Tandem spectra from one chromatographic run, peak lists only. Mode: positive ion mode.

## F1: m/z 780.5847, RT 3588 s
364.3370 -- 126, 387.3393 -- 109, 388.3268 -- 220, 389.3350 -- 177, 390.3299 -- 427, 391.3640 -- 167, 392.3499 -- 481, 393.3489 -- 534, 394.3362 -- 276, 417.3613 -- 95, 639.6677 -- 1000, 721.5627 -- 129, 762.7124 -- 203.

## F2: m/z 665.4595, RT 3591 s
495.2639 -- 30, 496.2692 -- 132, 497.2715 -- 182, 551.3290 -- 54, 552.3318 -- 488, 553.3349 -- 1000, 608.3949 -- 78, 609.3974 -- 405, 665.4553 -- 49.

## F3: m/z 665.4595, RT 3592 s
552.4292 -- 105, 553.3994 -- 115, 607.7159 -- 98, 608.5405 -- 809, 609.4311 -- 1000, 610.0400 -- 38.

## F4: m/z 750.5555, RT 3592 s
146.9815 -- 32, 184.0732 -- 1000, 185.0768 -- 304, 186.0776 -- 156.

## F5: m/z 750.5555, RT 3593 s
184.0021 -- 1000, 185.0514 -- 236, 186.0390 -- 135, 266.2879 -- 31, 359.3380 -- 40, 361.3255 -- 95, 364.3358 -- 520, 387.3763 -- 233, 390.3378 -- 425, 392.4445 -- 145, 565.6465 -- 140, 607.6056 -- 173, 608.6519 -- 122, 609.7438 -- 483, 625.7502 -- 147, 626.6469 -- 347, 652.7252 -- 39, 663.6376 -- 51, 707.6602 -- 130, 731.9059 -- 50, 732.7060 -- 173.

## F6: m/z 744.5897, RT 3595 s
183.9884 -- 1000, 504.3716 -- 78, 603.6224 -- 189, 684.5941 -- 119, 685.5732 -- 42.

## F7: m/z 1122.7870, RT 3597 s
600.7813 -- 44, 618.7211 -- 778, 636.7629 -- 114, 780.8991 -- 58, 798.8990 -- 44, 942.9036 -- 183, 960.9830 -- 78, 1104.8842 -- 1000.

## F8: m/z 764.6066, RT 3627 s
184.0732 -- 1000, 185.0768 -- 215, 186.0775 -- 87, 294.3153 -- 138, 295.3184 -- 126.

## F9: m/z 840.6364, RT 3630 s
184.0254 -- 1000, 185.0287 -- 271, 186.0143 -- 80, 655.7172 -- 588, 763.8088 -- 44, 781.6324 -- 124, 782.7869 -- 53, 793.7468 -- 84, 822.8968 -- 39.

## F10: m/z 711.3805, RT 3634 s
319.3840 -- 253, 337.3185 -- 1000, 340.0591 -- 290, 564.6270 -- 356, 565.6744 -- 90, 586.6330 -- 202, 587.6480 -- 99, 692.6198 -- 48, 693.7297 -- 138, 694.4056 -- 386.

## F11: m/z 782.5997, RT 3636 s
95.0852 -- 35, 121.1009 -- 33, 146.9817 -- 190, 184.0733 -- 660, 294.3152 -- 39, 295.3186 -- 51, 389.3051 -- 505, 390.3084 -- 1000, 391.3113 -- 665, 392.2921 -- 112, 393.2957 -- 175, 394.2978 -- 85, 577.5179 -- 93, 599.4996 -- 222, 723.4891 -- 127.

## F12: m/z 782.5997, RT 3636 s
184.0134 -- 51, 295.2949 -- 31, 389.3585 -- 270, 390.3521 -- 454, 391.3825 -- 263, 392.3380 -- 789, 393.3190 -- 1000, 394.3104 -- 425, 599.6094 -- 109, 641.6660 -- 87, 722.6700 -- 62, 723.6027 -- 427, 763.6935 -- 111, 764.6720 -- 240.

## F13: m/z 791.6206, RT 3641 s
184.0732 -- 1000, 185.0768 -- 324, 186.0775 -- 214.

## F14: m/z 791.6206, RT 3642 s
183.9996 -- 1000, 184.9933 -- 300, 186.0114 -- 146.

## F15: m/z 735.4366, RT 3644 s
184.0139 -- 1000, 184.9556 -- 73, 321.9985 -- 179, 361.3879 -- 252, 379.3867 -- 674, 611.7072 -- 35, 717.8377 -- 53, 718.4601 -- 165.

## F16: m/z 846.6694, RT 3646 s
184.0256 -- 174, 399.2624 -- 106, 464.4644 -- 32, 490.3647 -- 35, 661.7245 -- 1000, 663.7305 -- 48, 705.6853 -- 87, 723.7324 -- 181, 786.8169 -- 65, 787.6857 -- 676, 788.7270 -- 272, 803.7295 -- 130, 828.8132 -- 41.

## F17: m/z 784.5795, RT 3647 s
183.9823 -- 114, 601.6177 -- 211, 724.7664 -- 162, 725.6213 -- 1000, 766.7684 -- 112.

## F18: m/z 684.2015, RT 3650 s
147.0657 -- 48, 149.0450 -- 339, 167.0556 -- 58, 207.0326 -- 60, 221.0846 -- 474, 223.0639 -- 82, 225.0432 -- 330, 239.0952 -- 193, 266.9991 -- 69, 281.0513 -- 182, 285.0098 -- 230, 295.1032 -- 38, 299.0620 -- 173, 341.0179 -- 960, 355.0704 -- 758, 359.0286 -- 1000, 400.9848 -- 168, 415.0373 -- 36, 418.9956 -- 63, 429.0887 -- 467, 475.0034 -- 84.

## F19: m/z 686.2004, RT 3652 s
149.0450 -- 763, 221.0846 -- 700, 222.0851 -- 198, 223.0798 -- 242, 225.0433 -- 583, 227.0393 -- 191, 239.0952 -- 277, 281.0513 -- 228, 285.0098 -- 356, 287.0069 -- 224, 299.0620 -- 200, 341.0179 -- 853, 342.0183 -- 486, 343.0159 -- 951, 355.0704 -- 493, 356.0710 -- 284, 357.0681 -- 544, 359.0287 -- 891, 360.0291 -- 510, 361.0262 -- 1000, 402.9831 -- 236, 431.0874 -- 263.

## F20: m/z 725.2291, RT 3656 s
186.1523 -- 36, 361.3811 -- 125, 364.3475 -- 316, 365.4303 -- 62, 425.5184 -- 36, 437.5358 -- 31, 451.4844 -- 48, 578.7865 -- 90, 579.7264 -- 182, 600.7948 -- 309, 601.6635 -- 1000, 605.7940 -- 31, 609.6025 -- 32, 626.8484 -- 67, 627.7725 -- 307, 665.7101 -- 34, 666.6587 -- 254, 667.6722 -- 30, 669.6987 -- 54, 706.6760 -- 58, 707.7822 -- 106, 708.7893 -- 31.

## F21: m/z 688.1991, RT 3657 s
149.0449 -- 495, 221.0842 -- 469, 222.0845 -- 257, 223.0806 -- 375, 225.0435 -- 292, 227.0395 -- 269, 341.0168 -- 329, 342.0178 -- 389, 343.0152 -- 937, 344.0157 -- 417, 345.0144 -- 347, 355.0707 -- 258, 356.0701 -- 274, 357.0673 -- 763, 358.0677 -- 394, 359.0335 -- 336, 360.0284 -- 411, 361.0263 -- 1000, 362.0264 -- 463, 363.0239 -- 402, 431.0868 -- 397, 433.0862 -- 307.

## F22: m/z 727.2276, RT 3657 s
414.3693 -- 197, 416.2412 -- 57, 456.4221 -- 53, 475.5281 -- 140, 563.7039 -- 69, 580.6167 -- 119, 581.6568 -- 208, 586.6340 -- 77, 587.8447 -- 85, 601.6699 -- 292, 602.7394 -- 607, 603.6817 -- 230, 607.5933 -- 68, 628.7140 -- 128, 629.7431 -- 56, 667.6926 -- 342, 683.6127 -- 1000, 684.7535 -- 539, 692.1044 -- 121, 708.6881 -- 255, 709.7676 -- 506, 710.6888 -- 150.

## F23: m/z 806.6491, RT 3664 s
95.0853 -- 7, 146.9815 -- 6, 184.0733 -- 137, 294.3143 -- 6, 389.3042 -- 14, 392.2921 -- 9, 415.3202 -- 44, 417.3364 -- 10, 443.3518 -- 9, 806.6472 -- 1000.

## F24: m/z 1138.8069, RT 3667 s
264.2976 -- 32, 614.7727 -- 30, 632.7739 -- 153, 633.7855 -- 257, 634.7820 -- 287, 651.7969 -- 34, 652.8067 -- 37, 796.9047 -- 55, 814.6565 -- 48, 957.9493 -- 41, 958.8817 -- 143, 976.9570 -- 80, 1120.9700 -- 1000.

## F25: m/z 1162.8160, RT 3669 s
536.2274 -- 53, 676.9769 -- 33, 997.8380 -- 85, 999.0683 -- 287, 1000.0244 -- 560, 1000.9464 -- 1000, 1109.2910 -- 30, 1144.8302 -- 99, 1146.1267 -- 35.

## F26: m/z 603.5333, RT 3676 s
135.0613 -- 49, 149.1668 -- 45, 247.2442 -- 140, 252.2975 -- 114, 253.2672 -- 33, 264.2935 -- 1000, 265.2676 -- 764, 287.2552 -- 42, 321.3522 -- 122, 339.3478 -- 220, 380.4069 -- 33, 511.6525 -- 30, 529.6014 -- 140, 547.6576 -- 38, 572.6935 -- 146, 573.7141 -- 92, 584.7000 -- 892, 585.6992 -- 620.

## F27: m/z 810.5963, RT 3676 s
184.0070 -- 848, 185.0045 -- 59, 627.6398 -- 66, 628.6743 -- 221, 629.7413 -- 81, 671.6988 -- 41, 751.6564 -- 103, 752.6610 -- 1000, 753.6463 -- 355, 793.8349 -- 55, 794.7910 -- 81.

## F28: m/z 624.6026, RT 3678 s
147.0656 -- 48, 149.0448 -- 314, 167.0553 -- 56, 207.0324 -- 88, 209.0116 -- 31, 221.0843 -- 1000, 225.0429 -- 489, 239.0949 -- 398, 281.0511 -- 224, 295.1029 -- 446, 299.0617 -- 226, 313.1132 -- 52, 355.0696 -- 92, 369.1216 -- 190.

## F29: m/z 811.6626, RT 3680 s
184.0156 -- 254, 627.6745 -- 199, 628.6655 -- 127, 751.6485 -- 1000, 752.6012 -- 577, 793.7796 -- 51.

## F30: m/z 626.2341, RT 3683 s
149.0448 -- 559, 151.0414 -- 111, 207.0323 -- 131, 221.0843 -- 1000, 222.0848 -- 285, 223.0807 -- 384, 225.0429 -- 723, 226.0431 -- 203, 227.0393 -- 275, 239.0949 -- 404, 240.0951 -- 113, 241.0913 -- 165, 281.0511 -- 217, 282.0509 -- 95, 283.0484 -- 166, 295.1030 -- 250, 296.1038 -- 129, 297.1003 -- 234, 299.0617 -- 219, 300.0619 -- 102, 301.0591 -- 159, 371.1195 -- 98.

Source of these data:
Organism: Homo sapiens
Instrument: LTQ Orbitrap Velos
Time: 12 h
Treatment: icMERS-CoV infection
Method: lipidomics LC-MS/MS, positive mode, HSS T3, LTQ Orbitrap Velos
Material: primary lung fibroblasts
Project: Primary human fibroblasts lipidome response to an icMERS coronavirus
